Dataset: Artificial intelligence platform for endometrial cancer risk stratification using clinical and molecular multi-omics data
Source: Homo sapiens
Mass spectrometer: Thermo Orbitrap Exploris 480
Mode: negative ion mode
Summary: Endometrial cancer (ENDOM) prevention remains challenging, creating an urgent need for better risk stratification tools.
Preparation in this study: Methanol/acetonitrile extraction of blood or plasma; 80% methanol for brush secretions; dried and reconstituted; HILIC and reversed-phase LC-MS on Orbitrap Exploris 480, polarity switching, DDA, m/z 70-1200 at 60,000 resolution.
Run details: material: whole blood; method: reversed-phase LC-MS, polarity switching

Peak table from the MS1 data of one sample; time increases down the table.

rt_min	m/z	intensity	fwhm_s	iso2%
9.02	477.392	1.2e6	3	-
9.02	559.399	9.9e5	7	-
9.02	361.311	8.9e5	9	-
9.02	426.330	8.4e5	7	-
9.02	133.924	7.0e5	8	-
9.03	301.217	5.4e6	5	-
9.03	485.384	5.3e6	4	-
9.03	515.289	1.9e6	3	-
9.03	309.205	1.8e6	3	-
9.03	682.338	1.4e6	5	-
9.03	413.327	1.3e6	4	-
9.04	534.356	4.8e6	3	-
9.04	608.393	4.4e6	3	-
9.04	423.311	2.6e6	5	-
9.04	117.919	7.9e5	3	-
9.05	225.222	6.2e6	4	-
9.05	555.426	1.6e6	4	-
9.05	450.298	1.5e6	2	-
9.06	342.265	5.6e6	3	-
9.06	583.256	5.3e6	4	-
9.06	469.390	2.6e6	5	-
9.06	521.411	1.3e6	8	-
9.07	553.410	4.5e6	9	-
9.07	507.441	2.1e6	3	-
9.07	335.220	2.0e6	4	-
9.07	477.358	1.5e6	9	-
9.07	513.414	1.3e6	5	-
9.07	236.096	1.2e6	20	-
9.09	321.220	3.3e6	5	-
9.09	518.288	2.4e6	4	-
9.09	529.423	2.0e6	3	-
9.09	280.124	1.9e6	5	-
9.09	373.311	1.6e6	18	-
9.09	469.332	1.5e6	11	-
9.09	581.442	1.2e6	7	-
9.10	405.301	4.5e6	18	-
9.10	819.549	3.1e6	24	-
9.10	1010.779	3.1e6	5	-
9.10	852.611	2.4e6	5	-
9.10	353.342	2.1e6	7	-
